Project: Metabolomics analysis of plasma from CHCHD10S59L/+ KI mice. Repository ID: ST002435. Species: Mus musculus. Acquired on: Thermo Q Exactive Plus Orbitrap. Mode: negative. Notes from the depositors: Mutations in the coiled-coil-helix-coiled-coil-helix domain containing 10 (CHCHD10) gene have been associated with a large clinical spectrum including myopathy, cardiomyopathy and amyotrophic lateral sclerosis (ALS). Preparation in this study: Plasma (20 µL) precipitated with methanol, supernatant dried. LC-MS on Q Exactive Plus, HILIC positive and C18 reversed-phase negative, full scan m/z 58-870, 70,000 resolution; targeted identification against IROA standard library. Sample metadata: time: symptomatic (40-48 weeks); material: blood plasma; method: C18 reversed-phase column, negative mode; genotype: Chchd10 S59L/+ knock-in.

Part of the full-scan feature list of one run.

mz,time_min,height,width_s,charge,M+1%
219.862,1.10,3.7e5,7,-,-
316.708,1.10,3.4e5,6,-,-
161.841,1.10,3.0e5,13,-,-
340.684,1.10,2.1e5,8,-,-
120.898,1.10,1.8e5,2,-,-
99.924,1.11,6.2e5,2,-,-
316.733,1.11,2.6e5,5,-,-
234.820,1.11,2.4e5,5,-,-
128.034,1.11,1.5e5,9,-,-
411.653,1.11,5.6e5,5,-,-
312.739,1.11,4.0e5,5,-,-
304.707,1.11,4.0e5,6,-,-
293.742,1.11,2.7e5,7,-,-
141.867,1.11,2.6e5,8,-,-
368.679,1.11,2.4e5,5,-,-
118.932,1.11,1.6e5,3,-,-
409.657,1.12,2.3e5,6,-,-
370.676,1.12,2.1e5,5,-,-
124.990,1.12,9.2e5,7,-,-
413.650,1.12,6.4e5,6,-,-
187.873,1.12,6.2e5,8,-,-
418.606,1.12,5.2e5,5,-,-
78.958,1.12,4.7e5,6,-,-
314.736,1.12,4.6e5,6,-,-
416.609,1.12,4.4e5,5,-,-
298.734,1.12,4.1e5,8,-,-
296.737,1.12,3.7e5,8,-,-
322.768,1.12,3.3e5,5,-,-
277.771,1.12,2.4e5,7,-,-
417.645,1.12,2.3e5,6,-,-
353.914,1.12,1.9e5,4,-,-
355.911,1.12,1.8e5,3,-,-
198.007,1.12,1.8e5,4,-,-
143.864,1.12,1.7e5,8,-,-
186.113,1.12,1.7e5,7,-,-
118.926,1.12,5.0e5,4,-,-
415.648,1.12,4.1e5,6,-,-
420.603,1.12,3.4e5,5,-,-
219.845,1.12,2.7e5,5,-,-
318.705,1.12,2.3e5,8,-,-
129.018,1.12,1.8e5,7,-,-
436.577,1.13,8.9e5,6,-,-
303.921,1.13,3.3e5,6,-,-
324.765,1.13,3.1e5,5,-,-
143.883,1.13,1.8e5,6,-,-
305.919,1.13,1.8e5,6,-,-
241.793,1.13,1.0e6,5,-,-
245.043,1.13,8.1e5,10,1,10
430.586,1.13,5.9e5,6,-,-
216.853,1.13,3.6e5,5,-,-
122.975,1.13,3.6e5,10,-,-
301.728,1.13,3.3e5,8,-,-
196.894,1.13,3.0e5,6,-,-
184.072,1.13,2.6e5,4,-,-
283.055,1.13,2.5e5,5,-,-
279.767,1.13,2.2e5,7,-,-
308.886,1.13,1.7e5,2,-,-
272.909,1.13,1.7e5,3,-,-
310.883,1.13,1.7e5,3,-,-
128.880,1.13,1.6e5,5,-,-
174.886,1.13,1.6e5,5,-,-
243.791,1.14,6.7e5,5,-,-
321.931,1.14,1.5e5,3,-,-
349.961,1.14,6.7e5,5,1,14
123.901,1.14,3.6e5,5,-,-
199.899,1.14,2.5e5,3,-,-
332.797,1.14,2.0e5,4,-,-
114.933,1.15,1.0e6,10,-,-
251.822,1.15,3.1e5,5,-,-
213.017,1.15,1.8e5,6,-,-
231.863,1.15,1.6e5,3,-,-
327.966,1.15,7.8e5,3,-,-
197.902,1.15,7.3e5,4,-,-
99.924,1.15,6.8e5,3,-,-
118.926,1.15,6.3e5,5,-,-
94.980,1.15,3.0e5,8,-,-
329.963,1.15,2.9e5,3,-,-
359.990,1.15,2.0e5,4,-,-
127.872,1.15,1.9e5,5,-,-
167.012,1.15,1.8e5,5,-,-
208.824,1.15,1.7e5,5,-,-
124.893,1.15,1.5e5,5,-,-
227.894,1.16,5.3e5,3,-,-
337.995,1.16,2.4e5,2,-,-
353.996,1.16,2.3e5,5,-,-
235.926,1.16,7.0e5,3,-,-
162.893,1.16,1.7e5,4,-,-
243.062,1.16,8.3e5,4,-,-
450.894,1.16,4.1e5,2,-,-
148.043,1.16,3.7e5,4,-,-
224.827,1.16,3.3e5,5,-,-
504.837,1.16,3.2e5,2,-,-
222.830,1.16,3.2e5,6,-,-
486.871,1.16,2.8e5,3,-,-
506.834,1.16,2.8e5,2,-,-
471.868,1.16,2.2e5,2,-,-
252.019,1.16,2.1e5,4,-,-
322.045,1.16,1.7e5,3,-,-
102.956,1.16,1.7e5,5,-,-
401.954,1.17,5.2e5,3,1,17
